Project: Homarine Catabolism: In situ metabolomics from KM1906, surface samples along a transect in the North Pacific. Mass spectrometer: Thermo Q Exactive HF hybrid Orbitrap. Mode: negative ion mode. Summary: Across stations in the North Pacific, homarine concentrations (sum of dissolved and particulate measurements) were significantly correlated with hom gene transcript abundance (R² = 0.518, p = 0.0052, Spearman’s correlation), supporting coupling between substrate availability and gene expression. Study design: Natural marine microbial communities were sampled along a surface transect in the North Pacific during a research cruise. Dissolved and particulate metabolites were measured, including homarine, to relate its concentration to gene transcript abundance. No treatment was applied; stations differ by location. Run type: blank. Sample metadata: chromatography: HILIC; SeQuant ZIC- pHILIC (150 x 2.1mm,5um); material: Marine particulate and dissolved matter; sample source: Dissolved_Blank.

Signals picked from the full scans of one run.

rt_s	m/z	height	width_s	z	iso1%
1112	146.097	4.8e4	4	-	-
1112	93.019	3.8e4	4	-	-
1113	95.024	2.7e5	5	-	-
1113	111.055	2.6e5	4	-	-
1113	66.009	2.5e5	5	-	-
1113	108.019	1.9e5	8	-	-
1113	149.046	1.9e5	8	-	-
1113	172.062	1.3e5	8	-	-
1113	84.019	1.3e5	14	-	-
1113	108.056	7.5e4	17	-	-
1113	74.993	7.3e4	15	-	-
1113	76.987	6.3e4	12	-	-
1113	112.039	5.3e4	18	-	-
1113	215.083	4.7e4	11	-	-
1114	110.024	5.5e4	20	-	-
1114	268.925	5.5e4	30	-	-
1114	174.067	5.6e4	16	-	-
1114	169.051	3.7e4	9	-	-
1115	78.966	6.2e4	37	-	-
1116	135.019	5.4e4	7	-	-
1116	132.019	4.9e4	15	-	-
1116	115.003	4.5e4	11	-	-
1117	61.001	2.9e5	7	-	-
1117	61.009	7.8e4	10	-	-
1117	158.016	5.3e4	6	-	-
1117	203.093	4.3e4	8	-	-
1118	201.078	6.1e4	14	-	-
1118	89.013	5.0e4	8	-	-
1118	250.948	4.2e4	9	-	-
1118	123.821	3.7e4	7	-	-
1119	227.058	1.9e5	35	-	-
1119	212.132	1.1e5	19	-	-
1120	436.858	7.7e4	71	-	-
1120	257.925	6.7e4	54	-	-
1120	174.946	5.4e4	10	-	-
1121	215.083	4.3e4	9	-	-
1122	127.039	5.2e4	6	-	-
1124	196.929	5.4e4	7	-	-
1125	146.024	6.0e4	17	-	-
1127	117.018	7.5e4	24	-	-
1127	95.975	6.3e4	33	-	-
1128	61.037	9.8e4	25	-	-
1128	216.921	6.3e4	9	-	-
1128	244.906	6.0e4	15	-	-
1128	179.057	5.8e4	10	-	-
1128	72.992	5.4e4	7	-	-
1130	115.039	1.8e5	60	-	-
1130	135.055	9.6e4	36	-	-
1130	174.946	6.7e4	11	-	-
1130	157.086	6.1e4	23	-	-
1130	178.062	5.9e4	8	-	-
1130	184.937	5.9e4	24	-	-
1130	150.937	6.2e4	28	-	-
1130	109.941	6.1e4	13	-	-
1131	143.071	6.4e4	25	-	-
1131	93.017	6.1e4	26	-	-
1131	100.003	5.2e4	8	-	-
1131	123.798	4.8e4	16	-	-
1132	72.008	8.2e4	19	-	-
1132	160.062	6.6e4	11	-	-
1135	107.043	2.9e5	7	-	-
1135	66.009	2.8e5	14	-	-
1135	65.997	2.7e5	6	-	-
1135	133.051	2.4e5	8	-	-
1135	162.067	2.4e5	10	-	-
1135	138.066	2.2e5	7	-	-
1135	177.078	2.2e5	7	-	-
1135	149.046	2.0e5	12	-	-
1135	97.040	1.9e5	14	-	-
1135	99.019	1.9e5	13	-	-
1135	69.008	1.7e5	8	-	-
1135	164.046	1.7e5	13	-	-
1135	190.073	1.6e5	8	-	-
1135	212.018	1.3e5	100	-	-
1135	133.040	1.3e5	38	-	-
1135	67.029	1.2e5	35	-	-
1135	84.019	1.2e5	14	-	-
1135	139.050	1.2e5	15	-	-
1135	134.071	1.0e5	17	-	-
1135	76.003	1.0e5	12	-	-
1135	138.030	9.7e4	34	-	-
1135	216.089	9.5e4	34	-	-
1135	133.059	8.9e4	43	-	-
1135	120.019	8.8e4	9	-	-
1135	165.078	8.1e4	19	-	-
1135	191.057	8.0e4	7	-	-
1135	98.035	7.2e4	13	-	-
1135	108.056	6.8e4	14	-	-
1135	158.072	6.1e4	10	-	-
1135	129.030	6.0e4	25	-	-
1135	126.030	5.4e4	8	-	-
1135	158.925	5.3e4	24	-	-
1135	162.030	5.3e4	8	-	-
1135	151.050	5.3e4	15	-	-
1135	137.046	4.6e4	7	-	-
1136	212.235	1.9e5	8	-	-
1136	164.082	9.1e4	15	-	-
1136	188.057	6.5e4	21	-	-
1137	88.003	8.2e4	66	-	-
1137	63.961	3.3e4	9	-	-
